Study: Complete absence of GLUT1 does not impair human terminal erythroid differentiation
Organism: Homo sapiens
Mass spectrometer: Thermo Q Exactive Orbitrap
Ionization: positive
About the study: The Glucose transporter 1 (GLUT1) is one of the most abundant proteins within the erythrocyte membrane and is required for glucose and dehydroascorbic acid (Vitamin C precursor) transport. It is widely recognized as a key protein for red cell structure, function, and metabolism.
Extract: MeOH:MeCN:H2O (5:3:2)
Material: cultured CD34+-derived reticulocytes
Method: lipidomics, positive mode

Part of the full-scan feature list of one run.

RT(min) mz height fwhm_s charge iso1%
4.05 250.1437 2.7e4 86 - -
4.05 198.1125 2.2e4 20 - -
4.05 153.1022 2.2e4 29 - -
4.05 265.2525 2.1e4 18 - -
4.05 282.2790 2.0e4 21 - -
4.07 527.3194 1.1e5 76 - -
4.07 357.2786 6.1e4 82 - -
4.07 274.2739 5.9e4 86 - -
4.07 336.2014 4.8e4 76 - -
4.07 269.1746 4.5e4 94 - -
4.07 156.1383 3.8e4 93 - -
4.07 239.1641 3.6e4 98 - -
4.07 295.1903 3.2e4 95 - -
4.07 299.1493 3.1e4 77 - -
4.07 414.1851 3.1e4 44 - -
4.07 530.9815 2.8e4 25 - -
4.07 241.1070 2.5e4 63 - -
4.07 396.1746 2.4e4 12 - -
4.09 161.0960 8.2e4 90 - -
4.09 239.2247 8.2e4 66 - -
4.09 277.1433 3.7e4 98 - -
4.09 307.1901 3.4e4 82 - -
4.09 493.2582 3.3e4 81 - -
4.09 221.1536 3.3e4 100 - -
4.09 309.2059 3.0e4 85 - -
4.09 241.2218 2.7e4 33 - -
4.09 316.2118 2.6e4 52 - -
4.09 210.1487 2.5e4 65 - -
4.09 210.1125 2.5e4 18 - -
4.09 498.2491 2.3e4 21 - -
4.09 546.3993 2.3e4 14 - -
4.09 283.1748 2.2e4 8 - -
4.11 170.1650 4.3e4 108 - -
4.11 199.0965 4.0e4 87 - -
4.11 209.1129 3.8e4 21 - -
4.11 169.1223 3.3e4 95 - -
4.11 179.1430 2.7e4 82 - -
4.11 270.1698 2.4e4 17 - -
4.11 182.1176 2.3e4 55 - -
4.13 339.3451 8.7e4 93 - -
4.13 248.0347 4.3e4 73 - -
4.13 661.3573 3.4e4 77 - -
4.13 163.1117 3.3e4 97 - -
4.13 219.1744 3.0e4 81 - -
4.13 327.1800 2.5e4 54 - -
4.13 229.1071 2.4e4 31 - -
4.16 171.1015 6.6e4 99 - -
4.16 219.1381 3.8e4 91 - -
4.16 473.2886 3.2e4 111 - -
4.16 255.1226 3.2e4 78 - -
4.16 239.2005 2.6e4 70 - -
4.18 209.1278 2.8e4 89 - -
4.18 278.1597 2.8e4 81 - -
4.20 207.1380 3.6e4 95 - -
4.20 276.1442 3.3e4 78 - -
4.22 208.1333 2.9e4 61 - -
4.24 248.0504 4.9e4 69 - -
4.24 313.1641 3.4e4 77 - -
4.24 332.1701 2.8e4 72 - -
4.24 499.2458 2.7e4 35 - -
4.24 283.1902 2.7e4 86 - -
4.24 343.2953 2.5e4 54 - -
4.24 176.9830 2.5e4 8 - -
4.24 424.3633 2.4e4 26 - -
4.24 364.1965 2.2e4 17 - -
4.24 327.0080 1.9e4 13 - -
4.26 397.1410 6.8e4 102 - -
4.26 720.4097 4.5e4 81 - -
4.26 308.1854 2.3e4 8 - -
4.29 379.1303 3.1e4 53 - -
4.29 325.1641 2.6e4 22 - -
4.29 430.2432 2.4e4 29 - -
4.29 297.0823 2.3e4 17 - -
4.29 355.1744 2.2e4 16 - -
4.29 355.2843 2.1e4 22 - -
4.31 457.1985 4.5e4 90 - -
4.31 281.1381 3.0e4 72 - -
4.31 237.0406 2.4e4 48 - -
4.31 149.1325 1.9e4 8 - -
4.33 161.1324 2.5e4 18 - -
4.33 288.1804 2.3e4 18 - -
4.33 506.0818 2.3e4 10 - -
4.33 164.1070 1.9e4 16 - -
4.35 464.3730 2.9e4 73 - -
4.35 213.1595 2.2e4 29 - -
4.37 227.1277 6.9e4 89 - -
4.37 187.0964 3.1e4 78 - -
4.37 439.1878 2.4e4 26 - -
4.37 252.1594 1.9e4 7 - -
4.39 362.2170 3.3e4 90 - -
4.39 168.1576 3.1e4 103 - -
4.39 531.2721 2.9e4 29 - -
4.39 195.1856 2.8e4 76 - -
4.39 404.2276 2.6e4 50 - -
4.39 394.2487 1.9e4 5 - -
4.42 214.1437 3.5e4 91 - -
4.42 505.1981 3.0e4 90 - -
4.42 433.0047 2.5e4 9 - -
4.42 183.1128 2.4e4 10 - -
4.44 186.0795 2.4e4 10 - -
4.46 448.2539 2.6e4 61 - -
4.48 262.1498 5.9e4 47 - -
4.48 147.1573 3.9e4 107 - -
4.48 304.1753 3.8e4 85 - -
4.48 271.2266 3.4e4 99 - -
4.48 184.1806 2.6e4 13 - -
4.48 259.1903 2.5e4 8 - -
4.48 173.1172 2.3e4 10 - -
4.48 188.1281 2.2e4 10 - -
4.48 199.1804 2.1e4 23 - -
4.50 139.0753 7.1e4 89 - -
4.50 196.1332 4.8e4 89 - -
4.50 171.0651 3.1e4 76 - -
4.50 212.1282 3.0e4 95 - -
4.50 233.1536 2.9e4 69 - -
4.50 192.1382 2.1e4 18 - -
4.52 212.0372 1.1e5 59 - -
4.52 642.3421 7.8e4 81 1 49
4.52 181.1222 6.2e4 106 - -
4.52 167.1067 5.9e4 102 - -
4.52 135.0836 5.3e4 93 - -
4.52 186.9955 3.9e4 57 - -
4.52 291.0832 3.8e4 63 - -
4.52 436.3414 3.7e4 36 - -
4.52 204.1132 2.6e4 13 - -
4.52 272.1492 2.5e4 21 - -
4.52 530.9815 2.5e4 14 - -
4.52 194.1539 2.3e4 31 - -
4.52 502.3731 2.2e4 44 - -
4.52 294.2064 2.1e4 10 - -
4.55 208.1179 7.6e4 74 - -
4.55 195.1017 4.6e4 86 - -
4.55 376.2315 3.9e4 14 - -
4.55 502.2353 2.9e4 21 - -
4.55 151.0965 2.7e4 35 - -
4.55 257.2110 2.7e4 81 - -
4.55 299.1851 2.6e4 65 - -
4.55 302.1598 2.5e4 9 - -
4.55 159.0417 2.4e4 18 - -
4.55 252.0196 2.4e4 21 - -
4.55 172.0968 2.4e4 60 - -
4.55 282.1699 2.2e4 13 - -
4.57 315.1801 3.0e4 78 - -
4.57 422.2533 2.4e4 26 - -
4.57 424.3634 2.4e4 10 - -
4.59 230.0239 4.9e4 66 - -
4.59 218.0099 3.5e4 97 - -
4.59 267.1715 3.2e4 106 - -
4.59 245.0561 3.0e4 55 - -
4.59 357.1908 2.8e4 61 - -
4.59 309.1695 2.8e4 18 - -
4.59 193.0859 2.8e4 64 - -
4.59 394.2434 2.8e4 9 - -
4.59 343.2952 2.8e4 12 - -
4.59 314.1467 2.7e4 67 - -
4.59 346.1859 2.4e4 20 - -
4.59 321.2057 2.3e4 13 - -
4.59 198.1125 2.2e4 17 - -
4.59 212.1644 2.1e4 18 - -
4.61 193.0064 1.2e5 65 - -
4.61 221.1172 4.5e4 98 - -
4.61 181.1699 3.7e4 110 - -
4.61 139.0389 2.4e4 29 - -
4.61 236.1644 2.4e4 8 - -
4.61 197.1285 2.3e4 12 - -
4.61 263.2368 2.2e4 13 - -
4.63 204.0197 1.3e5 72 - -
4.63 202.0923 9.5e4 51 - -
4.63 288.0658 7.2e4 61 - -
4.63 231.0683 6.0e4 61 - -
4.63 237.1485 4.3e4 98 - -
4.63 252.1310 2.5e4 65 - -
4.63 273.1331 2.5e4 64 - -
4.63 254.1749 2.4e4 7 - -
4.63 132.1429 2.2e4 14 - -
4.65 157.0860 4.0e4 87 - -
4.65 448.9784 3.9e4 87 - -
4.65 128.1071 2.1e4 10 - -
4.68 239.1276 5.5e4 97 - -
4.68 348.2014 4.8e4 74 - -
4.68 253.1798 4.0e4 102 - -
4.68 311.1852 3.6e4 102 - -
4.68 295.2267 3.4e4 103 - -
4.68 200.1281 3.1e4 81 - -
4.68 136.9401 3.0e4 16 - -
4.68 316.1754 3.0e4 73 - -
4.68 306.1547 2.9e4 78 - -
4.68 353.3412 2.7e4 89 - -
4.68 226.1437 2.7e4 22 - -
4.68 277.1798 2.6e4 16 - -
4.68 325.1644 2.5e4 10 - -
4.68 339.2894 2.4e4 14 - -
4.68 161.1324 2.4e4 8 - -
4.68 229.1071 2.4e4 18 - -
4.68 293.2108 2.4e4 12 - -
4.68 244.1541 2.1e4 5 - -
4.68 153.1022 2.1e4 14 - -
4.70 228.0196 1.3e5 70 - -
4.70 290.1597 9.8e4 85 - -
4.70 184.1696 9.3e4 95 - -
4.70 137.0961 7.2e4 94 - -
4.70 430.2588 6.1e4 90 - -
4.70 255.1590 4.6e4 85 - -
4.70 284.1856 4.3e4 86 - -
4.70 413.2317 4.0e4 86 - -
4.70 209.1128 3.9e4 16 - -
4.70 538.3167 3.5e4 76 - -
4.70 374.2171 3.5e4 80 - -
4.70 177.0910 3.2e4 78 - -
4.70 165.1274 3.1e4 78 - -
4.70 301.1646 3.1e4 72 - -
4.70 271.1902 3.1e4 85 - -
4.70 242.1385 3.0e4 76 - -
4.70 184.1332 2.8e4 61 - -
4.70 163.1480 2.6e4 49 - -
4.70 287.1487 2.6e4 52 - -
4.70 283.1168 2.4e4 21 - -
4.70 410.3255 2.4e4 13 - -
4.70 180.1383 2.4e4 22 - -
4.70 213.1595 2.2e4 12 - -
4.72 190.1074 5.2e4 78 - -
4.72 394.1954 2.8e4 72 - -
4.72 231.1590 2.4e4 18 - -
4.74 209.2011 8.1e4 161 - -
4.74 678.3631 5.8e4 85 - -
4.74 469.0922 5.6e4 46 - -
4.74 470.0901 4.2e4 51 - -
4.74 471.0883 4.2e4 43 - -
4.74 752.3996 3.4e4 6 - -
4.74 132.1331 2.5e4 23 - -
4.76 256.1840 8.6e4 115 - -
4.76 435.1417 5.9e4 39 - -
4.76 227.2062 5.1e4 61 - -
4.76 304.2998 4.6e4 64 - -
4.76 451.1192 4.1e4 35 - -
4.76 326.3778 4.0e4 56 - -
4.76 213.1905 3.8e4 56 - -
4.78 226.0228 1.3e5 5 - -
4.78 219.1268 1.3e5 5 - -
4.78 263.1602 1.2e5 5 - -
4.78 159.0328 1.2e5 5 - -
4.78 179.0477 9.7e4 8 - -
4.78 260.1537 9.6e4 5 - -
4.78 208.9908 9.4e4 5 - -
4.78 180.1019 9.3e4 60 - -
4.78 217.0117 9.1e4 38 - -
4.78 211.0123 8.2e4 6 - -
4.78 216.9813 7.9e4 6 - -
4.78 255.1033 7.6e4 5 - -
4.78 163.9684 7.2e4 5 - -
4.78 279.1844 6.7e4 6 - -
4.78 175.0642 6.5e4 5 - -
4.78 198.0802 6.5e4 5 - -
4.78 241.0860 6.3e4 5 - -
4.78 263.0914 6.2e4 29 - -
4.78 172.9757 6.2e4 8 - -
4.78 150.1278 6.1e4 16 - -
4.78 215.9834 6.0e4 5 - -
4.78 236.0121 6.0e4 10 - -
4.78 204.1131 5.4e4 12 - -
4.78 175.9546 5.1e4 5 - -
4.78 236.0425 5.1e4 39 - -
4.78 277.1690 4.9e4 6 - -
4.78 177.0435 4.5e4 6 - -
4.78 166.0863 4.4e4 87 - -
4.78 222.0650 3.8e4 6 - -
4.78 277.2847 3.5e4 46 - -
4.78 176.9831 3.4e4 8 - -
4.81 158.9725 1.3e5 6 - -
4.81 205.1105 1.0e5 6 - -
4.81 157.9909 1.0e5 5 - -
4.81 143.9809 9.9e4 5 - -
4.81 159.9700 9.7e4 5 - -
4.81 175.9853 9.5e4 5 - -
4.81 237.0631 9.1e4 6 - -
4.81 142.9912 8.7e4 5 - -
4.81 216.0167 8.1e4 5 - -
4.81 365.1054 8.0e4 5 - -
4.81 176.9967 7.7e4 5 - -
4.81 127.1231 7.5e4 35 - -
4.81 368.4251 7.2e4 6 - -
4.81 186.0795 7.2e4 5 - -
4.81 380.1830 6.6e4 6 - -
4.81 165.0510 6.1e4 5 - -
4.81 398.1937 5.7e4 4 - -
4.81 185.0808 5.3e4 69 - -
4.81 616.1762 3.8e4 5 - -
4.81 327.2716 3.0e4 6 - -
4.83 280.9542 9.4e4 5 - -
4.83 758.5689 8.4e4 6 - -
4.83 458.4063 7.8e4 5 - -
4.83 202.2277 6.4e4 5 - -
4.83 281.9518 4.0e4 8 - -
4.83 414.2695 3.4e4 6 - -
4.85 213.2074 7.2e4 5 - -
4.85 174.1125 5.0e4 8 - -
4.85 362.9570 3.2e4 5 - -
4.87 226.9879 6.1e4 5 - -
4.87 205.0651 5.4e4 8 - -
4.87 265.1227 4.5e4 6 - -
4.87 459.2697 1.9e4 5 - -
4.87 421.2546 1.8e4 5 - -
4.87 447.2701 1.8e4 5 - -
